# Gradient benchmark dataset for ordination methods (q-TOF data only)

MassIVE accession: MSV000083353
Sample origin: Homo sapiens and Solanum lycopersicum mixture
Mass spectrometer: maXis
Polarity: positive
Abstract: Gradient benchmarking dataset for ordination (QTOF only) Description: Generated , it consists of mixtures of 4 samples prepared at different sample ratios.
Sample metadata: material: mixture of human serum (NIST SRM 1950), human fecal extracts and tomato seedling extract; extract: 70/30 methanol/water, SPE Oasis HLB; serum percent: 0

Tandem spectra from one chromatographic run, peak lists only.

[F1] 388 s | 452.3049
#m/z	I
118.0448	4
120.0405	5
128.1073	18
133.0985	5
137.0559	18
146.1199	7
159.1158	5
174.1095	17
177.0884	7
280.2997	100
281.3045	9
298.3119	20
378.2697	5
434.2967	4

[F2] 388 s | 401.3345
#m/z	I
95.0850	21
109.1016	25
115.9593	28
121.0990	29
123.0431	92
131.0475	25
135.1160	26
137.0586	100
138.0612	20
151.0739	63
163.0736	26
177.0910	72
191.1065	56
205.1181	24

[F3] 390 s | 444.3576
#m/z	I
85.0290	7
107.0832	6
149.0952	61
150.0970	7
151.0732	100
152.0745	6
165.0899	39
175.1095	13
176.1503	6
177.0905	7
191.1077	13
205.1202	6
442.3096	6
444.3632	14

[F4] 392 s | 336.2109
#m/z	I
93.0716	4
108.0428	35
109.0783	5
110.0594	17
119.0866	7
136.0140	7
136.0375	100
137.0444	13
143.0790	6
154.0477	4
220.0966	6
318.2077	26
319.2084	11
336.2121	15

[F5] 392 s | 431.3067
#m/z	I
139.0739	73
145.1003	23
157.1021	29
159.1136	19
161.1305	20
225.1634	27
236.1573	38
251.1777	86
252.1786	19
269.1882	79
271.2023	36
273.2194	41
287.1989	100
288.2040	23

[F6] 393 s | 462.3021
#m/z	I
149.0951	41
165.0890	33
198.1269	58
210.1255	15
211.1347	33
266.1922	42
270.1222	45
278.1904	16
279.1974	29
334.2535	29
338.1837	100
339.1870	20
406.2469	37
407.2508	16

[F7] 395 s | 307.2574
#m/z	I
95.0843	32
105.0686	15
107.0834	23
109.1001	25
121.0995	30
123.1142	14
133.0973	11
135.1141	18
147.1159	12
149.0966	100
149.1303	17
150.0996	28
159.1164	14
161.1306	13

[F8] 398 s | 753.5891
#m/z	I
135.1154	7
149.1316	10
163.1469	9
177.1626	7
195.1375	12
209.1525	7
223.1689	5
245.2261	5
249.1843	9
263.1991	7
323.2723	11
341.2827	16
359.2929	100
360.2957	29

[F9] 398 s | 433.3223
#m/z	I
147.1143	12
148.1104	10
159.1164	8
161.1309	61
162.1343	9
192.1017	9
255.2104	47
256.2111	9
273.2212	100
274.2241	17
370.3455	14
371.3506	8
414.3321	10
415.3269	8

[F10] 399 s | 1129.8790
#m/z	I
149.1314	3
163.1472	2
177.1625	3
195.1371	4
209.1528	3
223.1688	3
249.1843	3
263.2003	3
323.2726	5
341.2832	14
342.2868	3
359.2938	100
360.2971	25
361.3004	3

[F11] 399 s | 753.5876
#m/z	I
135.1151	7
149.1311	11
163.1469	9
177.1627	7
195.1369	12
209.1530	7
245.2258	5
249.1844	9
263.2003	8
323.2728	12
341.2834	16
342.2874	5
359.2937	100
360.2967	27

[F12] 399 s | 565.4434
#m/z	I
135.1155	23
149.1309	29
163.1471	20
177.1630	14
181.1210	11
189.1632	9
195.1365	26
209.1532	9
249.1837	19
263.2002	14
323.2732	20
341.2822	17
359.2935	100
360.2979	26

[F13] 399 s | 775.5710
#m/z	I
195.1353	2
359.2933	14
360.2958	4
385.3490	3
399.2859	100
400.2895	26
401.2927	4
415.2531	3
433.2643	4
755.5270	4
756.5264	3

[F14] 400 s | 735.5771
#m/z	I
121.1009	9
135.1142	13
149.1318	17
163.1454	13
177.1616	13
195.1363	22
209.1536	11
249.1848	9
263.2001	12
323.2718	29
324.2747	8
341.2799	24
359.2943	100
360.2960	23

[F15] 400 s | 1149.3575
#m/z	I
163.1472	5
341.2826	11
357.2783	6
359.2935	100
360.2961	24
399.2859	76
400.2909	11
557.4133	5
755.5266	32
756.5327	15
757.5292	6
773.5345	17
774.5455	9
1113.8197	6

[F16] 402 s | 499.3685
#m/z	I
98.9816	7
105.0709	3
155.0090	12
173.0199	2
184.0755	4
397.2424	6
415.2514	15
433.2645	16
434.2697	5
451.2732	38
469.3666	35
470.3647	7
497.3645	11
499.3759	100

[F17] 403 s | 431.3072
#m/z	I
147.1152	45
151.0752	36
161.1313	33
173.1313	44
187.1471	52
255.2092	41
273.2200	39
281.2265	39
299.2364	100
384.3277	33
395.2905	55
401.3498	29
413.3038	51
429.3184	44

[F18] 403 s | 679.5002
#m/z	I
237.1071	5
333.2363	11
335.2498	14
351.2059	7
351.2498	100
352.2592	16
353.1539	10
353.2079	6
353.2673	7
369.1955	8
395.2833	8
431.3166	6
519.3038	5
568.2943	6

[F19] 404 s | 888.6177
#m/z	I
149.1321	3
236.0944	2
323.2707	8
324.2731	3
341.2804	21
342.2877	4
429.3171	9
455.3138	5
494.3253	100
495.3297	35
496.3319	6
512.3375	30
513.3429	11
514.3490	3

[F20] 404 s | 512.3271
#m/z	I
121.0993	19
135.1155	30
136.0378	18
149.1314	29
154.0492	25
163.1469	19
177.1264	38
191.1417	19
218.0797	20
236.0906	51
323.2731	46
341.2822	58
494.3260	100
495.3286	31

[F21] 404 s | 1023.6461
#m/z	I
323.2748	5
341.2848	14
342.2864	4
494.3264	100
495.3300	29
496.3350	5
512.3359	53
513.3411	18
514.3443	3

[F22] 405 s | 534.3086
#m/z	I
104.1020	60
121.1016	70
131.0009	40
133.0997	44
135.0787	40
184.0737	100
203.1795	44
204.1322	32
255.2117	54
353.2043	34
494.3309	31
516.3017	34
532.2666	54
532.3750	36

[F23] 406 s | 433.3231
#m/z	I
147.1148	26
151.0725	11
161.1303	35
173.1318	10
253.1915	9
255.2097	99
256.2150	16
271.2054	9
273.2205	100
274.2235	16
289.2156	13
384.3219	20
401.3510	15
415.3181	11

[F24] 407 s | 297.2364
#m/z	I
91.0529	26
93.0689	24
95.0850	31
105.0690	57
107.0815	16
109.1014	17
119.0832	42
121.0993	27
131.0858	29
135.1144	17
145.1001	17
147.1152	100
148.1202	14
163.1127	17

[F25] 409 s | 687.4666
#m/z	I
319.2239	51
320.2274	9
331.2261	5
353.1627	4
391.2443	100
392.2473	22
393.2527	3

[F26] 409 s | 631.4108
#m/z	I
253.1103	7
259.1174	5
269.1090	6
271.1216	15
287.1192	6
319.2258	27
320.2274	7
335.1460	5
335.1877	25
336.1847	6
353.1998	100
354.2025	18
371.2156	12
631.4197	5

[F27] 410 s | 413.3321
#m/z	I
107.0815	3
123.0739	3
135.0805	4
149.0929	3
151.0743	100
152.0768	12
161.1269	4
163.1123	4
165.0889	8
176.0798	4
177.0923	10
191.1062	38
192.1086	8
205.1203	11

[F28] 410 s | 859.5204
#m/z	I
133.0859	68
155.0681	92
267.1596	58
277.1577	58
293.2500	77
463.3072	100
855.6028	61

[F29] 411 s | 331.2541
#m/z	I
91.0529	11
93.0686	4
104.0618	5
109.0988	8
117.0658	11
119.0838	100
120.0855	7
131.0588	7
149.1286	6
157.0629	5
163.1449	6
171.1022	5
188.0784	5
212.2337	28

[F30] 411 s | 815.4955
#m/z	I
175.0914	58
353.1861	81
357.1028	72
357.2322	65
391.2467	89
397.2597	58
447.1681	75
461.2662	86
471.3531	100
551.3260	60

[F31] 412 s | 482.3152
#m/z	I
95.0823	7
98.9820	13
109.0998	9
147.1168	7
155.0071	19
173.1306	11
187.1476	27
191.1774	14
215.1790	13
233.1535	14
247.1696	16
310.3097	20
341.3054	100
342.3084	27

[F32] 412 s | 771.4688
#m/z	I
155.0730	43
283.1180	30
353.2015	44
391.2514	49
397.2676	57
398.2829	28
401.2273	34
403.3702	30
404.3626	30
415.2421	33
415.2812	33
623.4041	100
624.4030	30
625.4197	36

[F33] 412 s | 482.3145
#m/z	I
95.0827	4
98.9824	4
109.0999	3
155.0105	10
159.1169	3
173.1299	9
187.1472	10
191.1735	3
247.1693	4
310.3094	18
311.3115	7
341.3037	100
342.3060	19
343.3142	3

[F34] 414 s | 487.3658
#m/z	I
105.0691	4
109.0982	4
146.0206	5
162.0888	4
164.0341	7
232.0587	26
233.0636	5
250.0704	100
251.0733	10
252.0707	3
352.2302	3
370.2304	4
449.2558	6
485.3382	3

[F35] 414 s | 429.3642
#m/z	I
93.0678	4
115.0364	4
121.0987	3
149.0945	100
150.0988	11
151.0750	10
161.1308	4
163.0766	3
165.0929	2
173.1291	3
177.0918	4
191.1013	5
255.2126	5
273.2208	4

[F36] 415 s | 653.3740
#m/z	I
107.0871	40
163.1098	35
185.0772	29
241.0657	30
247.2050	27
277.1014	28
319.2225	43
357.2534	27
449.2575	78
567.2639	38
568.2861	42
595.3749	100
596.3870	51
651.4169	45

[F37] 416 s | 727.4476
#m/z	I
89.0468	38
109.0946	39
184.0717	71
287.1476	31
319.2204	56
335.1897	36
337.1719	33
351.1723	46
353.1509	53
355.1616	31
357.2435	89
357.2859	100
369.1703	43
389.2276	53

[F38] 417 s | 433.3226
#m/z	I
135.1158	4
145.0993	4
147.1161	15
151.0734	9
159.1159	9
161.1323	16
173.1319	8
199.1459	3
255.2097	100
256.2130	23
273.2209	72
274.2248	12
357.2767	6
415.3206	9

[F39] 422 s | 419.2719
#m/z	I
110.0602	4
136.0375	23
151.0732	4
152.0342	8
154.0475	6
161.1308	5
218.0802	7
222.0753	4
232.0978	7
262.1500	4
293.1404	4
401.2918	6
417.2599	4
419.2769	100

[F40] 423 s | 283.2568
#m/z	I
91.0530	31
93.0683	75
95.0835	68
97.0633	42
97.0987	29
107.0842	100
109.0987	59
111.0793	25
111.1147	22
121.0997	97
125.0930	23
135.1152	81
149.1309	58
177.1621	21

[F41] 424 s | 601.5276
#m/z	I
135.1154	16
139.1105	14
149.1314	18
153.1262	16
163.1470	17
167.1418	15
177.1628	16
181.1577	16
195.1729	14
247.2411	75
248.2448	16
265.2517	100
266.2554	21
283.2622	69

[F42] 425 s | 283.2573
#m/z	I
81.0690	16
91.0521	20
93.0680	64
95.0836	61
97.0629	41
97.0999	22
107.0840	100
109.0992	38
111.0798	30
121.0996	80
125.0954	19
135.1156	70
149.1313	43
163.1477	19

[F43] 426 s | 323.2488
#m/z	I
93.0684	42
95.0845	48
97.0994	37
107.0834	87
109.1024	35
111.0789	25
121.0989	83
135.1148	100
139.1113	22
149.1313	74
163.1478	51
177.1629	25
247.2429	54
265.2514	40

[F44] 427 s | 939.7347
#m/z	I
339.2194	14
340.2245	2
357.2307	46
358.2344	8
375.2410	15
376.2443	2
639.4863	100
640.4899	37
641.4920	8

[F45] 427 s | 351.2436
#m/z	I
93.0661	13
98.9726	12
103.0562	12
107.0807	19
113.0869	15
123.0782	25
124.0819	12
179.1420	100
180.1481	16
248.1973	21
273.2603	12
293.2085	20
339.2210	21
349.3204	11

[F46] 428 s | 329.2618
#m/z	I
81.0678	16
91.0532	20
93.0684	25
95.0840	100
96.0881	10
107.0850	20
109.0992	47
110.1016	5
121.1002	22
123.1150	5
135.1155	24
149.1287	7
240.2691	28
251.2384	6

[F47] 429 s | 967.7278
#m/z	I
339.2190	15
340.2230	3
357.2296	49
358.2343	11
375.2401	17
376.2439	4
380.2495	2
639.4864	31
640.4927	10
667.4813	100
668.3822	2
668.4854	37
669.4892	7
671.4733	2

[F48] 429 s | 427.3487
#m/z	I
85.0318	2
95.0851	3
137.0946	5
151.0760	6
165.0899	100
166.0948	9
179.1060	2
191.1063	3
205.1210	21
246.9911	2
321.2133	3
339.2205	19
340.2256	4
357.2314	6

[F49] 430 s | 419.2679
#m/z	I
135.1129	9
137.0596	100
138.0615	8
163.0758	9
165.0888	23
166.0935	7
177.0902	11
189.0903	9
205.1238	7
217.1198	8
317.2437	12
321.2111	7
339.2212	8
359.2582	9

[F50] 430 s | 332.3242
#m/z	I
91.0529	48
92.0563	3
95.0829	4
98.9716	3
105.0672	2
107.0867	2
117.0684	3
119.0812	3
121.0998	2
131.0855	2
161.1311	3
240.2675	100
241.2710	19
257.2242	4

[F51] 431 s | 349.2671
#m/z	I
109.0633	5
123.0796	5
179.1417	100
180.1470	12
193.1608	3
295.1906	3

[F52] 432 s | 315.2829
#m/z	I
79.0542	11
81.0651	24
91.0502	10
93.0660	36
95.0831	100
96.0883	12
107.0827	47
109.1005	69
110.1038	10
121.0995	56
123.1169	9
135.1150	45
149.1292	10
187.1119	7

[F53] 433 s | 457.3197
#m/z	I
107.0841	9
121.1005	7
137.0933	6
140.0682	6
147.1182	8
149.0905	7
165.0908	100
177.0910	10
195.1362	7
253.1947	12
321.2731	39
322.2859	11
415.3256	9
455.3278	37

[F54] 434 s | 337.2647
#m/z	I
85.0271	3
93.0657	3
95.0815	6
123.1108	4
131.0841	5
147.1131	3
254.2850	8
268.2547	5
268.2997	100
269.3004	18
295.1927	3
296.1988	3
310.3234	4
321.2064	3

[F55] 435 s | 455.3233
#m/z	I
105.0686	32
109.1009	53
115.0349	100
133.0968	35
144.0799	28
145.0973	34
147.1151	40
149.0941	68
181.1209	28
199.1440	30
219.1776	28
253.1935	40
271.2047	73
357.2282	35

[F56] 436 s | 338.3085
#m/z	I
254.2803	3
268.2996	100
269.3016	16

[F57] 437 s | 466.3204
#m/z	I
98.9824	2
155.0101	4
165.0885	8
294.3139	100
295.3177	19
296.3222	2
312.3241	20
313.3267	4
392.2901	5
448.3225	3
449.3216	2
463.2964	2
466.3265	6

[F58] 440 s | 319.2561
#m/z	I
91.0508	16
95.0282	10
95.0474	44
105.0708	16
107.0878	10
113.0569	100
115.0534	10
119.0848	19
128.0617	12
137.0937	18
139.0747	12
145.1007	22
165.0906	91
166.0935	14

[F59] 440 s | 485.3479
#m/z	I
116.0694	6
136.9148	7
160.0728	17
165.0882	6
176.9885	6
187.0652	7
193.1194	9
254.1013	6
321.2773	100
322.2776	23
323.2871	8
373.2216	6
461.2291	6
483.3510	8

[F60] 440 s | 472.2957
#m/z	I
134.0586	5
153.0453	3
160.0385	9
178.0490	40
179.0531	5
196.0601	100
197.0629	10
220.0597	3
238.0702	5
316.2984	5
354.2480	4
372.2546	8
373.2591	4
454.2947	3

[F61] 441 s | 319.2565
#m/z	I
91.0522	9
93.0686	9
95.0474	42
95.0855	8
105.0676	9
107.0832	6
113.0580	100
117.0676	6
119.0828	9
121.0979	6
131.0822	8
133.1004	7
145.0999	7
165.0899	22

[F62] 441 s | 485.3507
#m/z	I
119.0841	6
144.0798	10
145.0838	4
159.0951	5
160.0753	4
165.0892	5
186.0614	5
187.0713	11
188.0708	19
203.1169	4
209.0782	5
321.2756	100
322.2791	23
483.3436	10

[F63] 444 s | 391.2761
#m/z	I
109.0628	7
137.0583	100
137.0979	3
138.0604	6
149.0961	3
163.0741	11
164.0782	2
165.0895	23
166.0943	3
177.0898	59
178.0933	7
191.1054	22
205.1205	3
373.2713	3

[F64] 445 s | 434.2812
#m/z	I
107.0826	8
108.0406	6
109.0995	6
123.1151	13
136.0383	100
141.1259	11
147.1159	9
154.0488	41
157.0634	6
161.1315	6
199.1119	8
245.2223	8
276.1567	7
416.2820	9

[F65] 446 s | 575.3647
#m/z	I
121.0999	5
149.1296	6
151.0774	5
220.0625	6
261.1475	8
280.0570	6
333.2034	8
341.2101	6
389.1718	7
468.2320	6
490.1995	5
517.3727	100
518.3732	21
573.3862	6

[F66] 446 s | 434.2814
#m/z	I
95.0836	4
107.0837	4
108.0421	9
109.0993	7
123.1138	10
136.0378	100
137.0413	9
141.1256	11
154.0489	36
245.2211	4
253.2518	7
276.1578	5
398.2676	5
416.2805	5

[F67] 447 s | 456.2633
#m/z	I
123.0397	4
133.0945	3
145.1018	3
149.0994	4
159.1159	7
165.0932	2
186.0820	3
205.1183	3
209.0800	4
213.1594	3
283.2440	3
438.2612	50
439.2692	10
456.2701	100

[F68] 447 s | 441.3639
#m/z	I
95.0842	14
107.0848	20
109.0997	19
123.1144	15
133.0989	23
135.1167	16
149.1301	16
161.1316	25
165.0897	100
175.1465	16
189.1642	19
201.1633	25
215.1792	20
229.1915	22

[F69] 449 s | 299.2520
#m/z	I
91.0542	25
93.0674	20
95.0840	97
105.0687	41
107.0840	52
109.1002	78
119.0827	21
121.1000	18
123.1152	100
133.0993	57
141.1256	39
147.1161	19
175.1475	16
245.2260	19

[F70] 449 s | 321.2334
#m/z	I
91.0522	30
93.0692	21
95.0477	25
105.0683	24
113.0579	67
119.0841	21
121.1014	25
131.0828	27
133.0982	28
145.0995	43
147.1165	23
159.1155	28
185.1321	21
321.2377	100

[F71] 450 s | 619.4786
#m/z	I
321.2391	100
322.2426	20
323.2461	2
540.0056	4

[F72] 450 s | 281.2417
#m/z	I
79.0541	14
81.0682	30
91.0524	42
93.0679	13
95.0839	100
105.0690	81
107.0844	51
109.1001	88
119.0824	34
121.1000	20
123.1154	34
133.1008	32
147.1149	30
161.1307	13

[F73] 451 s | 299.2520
#m/z	I
81.0684	41
91.0532	27
93.0685	21
95.0838	100
105.0683	36
107.0843	50
109.0998	98
119.0837	33
121.1006	21
123.1159	69
133.1003	41
141.1261	49
147.1160	21
161.1324	18

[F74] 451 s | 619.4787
#m/z	I
321.2390	100
322.2423	20
323.2456	2
540.0055	3

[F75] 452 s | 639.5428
#m/z	I
109.1000	13
121.0997	10
123.1150	9
135.1152	10
141.1262	30
245.2252	20
253.2512	28
263.2362	23
281.2467	28
287.2733	11
299.2574	100
300.2605	19
323.2940	17
343.2209	10

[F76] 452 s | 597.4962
#m/z	I
109.0997	5
111.1157	5
123.1152	9
141.1259	34
179.1417	4
235.2402	5
245.2251	17
253.2514	26
254.2555	5
263.2364	20
281.2469	27
282.2500	5
299.2574	100
300.2604	19

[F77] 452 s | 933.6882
#m/z	I
337.2027	6
355.2147	32
356.2180	5
373.2261	13
374.2289	2
421.3177	2
635.4545	100
636.4585	37
637.4620	8

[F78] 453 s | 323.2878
#m/z	I
81.0676	22
91.0527	50
93.0681	49
95.0839	100
105.0686	50
107.0841	62
109.0989	48
119.0839	31
121.0994	59
123.1146	18
133.0988	37
135.1154	51
147.1160	25
161.1306	17

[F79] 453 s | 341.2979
#m/z	I
81.0677	22
91.0526	56
93.0681	65
95.0837	96
105.0679	49
107.0836	75
109.0997	72
119.0843	40
121.0992	100
133.0996	50
135.1159	56
147.1165	40
149.1302	26
161.1313	26

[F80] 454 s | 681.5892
#m/z	I
95.0837	26
109.0996	33
121.0995	42
133.1000	18
135.1153	43
147.1152	21
149.1315	23
161.1317	21
175.1475	21
205.1938	20
287.2725	62
305.2833	39
323.2935	100
324.2962	21

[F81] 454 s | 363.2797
#m/z	I
93.0718	8
98.9721	14
116.9830	13
123.0773	7
151.1117	12
166.1181	11
172.1298	8
178.1295	8
192.1295	7
280.3081	6
294.3142	19
321.2044	18
322.2119	15
363.2815	100

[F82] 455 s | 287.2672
#m/z	I
91.0531	57
93.0683	49
95.0854	41
105.0701	67
107.0843	89
109.1006	35
119.0833	55
121.1001	81
133.0995	72
135.1158	100
147.1150	36
161.1302	39
175.1468	55
287.2707	33

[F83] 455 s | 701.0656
#m/z	I
190.1300	4
199.1340	3
360.2779	12
360.7783	6
363.2861	100
364.2903	11

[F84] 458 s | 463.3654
#m/z	I
137.0946	4
164.0815	5
165.0898	100
166.0932	10
205.1219	10
444.3600	5

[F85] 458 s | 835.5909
#m/z	I
155.0692	2
373.2328	39
374.2403	6
483.3472	2
484.3529	39
485.2522	3
485.3598	100
486.3626	23
487.3672	5

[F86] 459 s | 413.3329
#m/z	I
131.0849	9
149.0957	7
151.0739	32
159.0802	7
162.0658	8
165.0923	7
177.0899	100
178.0937	13
188.0819	6
189.0894	10
191.1058	40
203.1049	21
205.1232	6
321.2159	7

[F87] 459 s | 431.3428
#m/z	I
95.0840	4
135.0787	6
151.0744	100
152.0755	15
165.0910	6
177.0893	31
178.0943	4
187.1106	3
189.0879	7
191.1064	12
202.1020	3
203.1053	23
205.1199	4
217.1219	8

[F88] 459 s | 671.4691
#m/z	I
231.0478	2
266.1477	2
281.2475	2
321.2383	18
355.2117	4
371.1575	2
372.2830	2
373.1758	2
373.2351	100
374.2343	21
375.2437	3
392.2776	2
669.4528	4

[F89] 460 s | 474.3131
#m/z	I
132.0424	5
134.0591	7
150.0531	3
153.0387	8
160.0399	17
161.0388	3
161.1090	3
165.0884	4
178.0476	56
179.0543	11
179.1052	3
196.0594	100
197.0637	6
337.1708	3

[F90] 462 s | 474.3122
#m/z	I
132.0430	4
134.0588	7
153.0431	5
160.0383	17
178.0490	62
179.0519	5
196.0595	100
197.0630	10

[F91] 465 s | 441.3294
#m/z	I
95.0844	15
98.9745	12
107.0813	14
109.1008	16
135.1141	9
147.1141	10
161.1323	10
165.0898	100
177.1629	9
189.1610	8
203.1803	13
205.1181	12
275.2034	12
439.2823	12
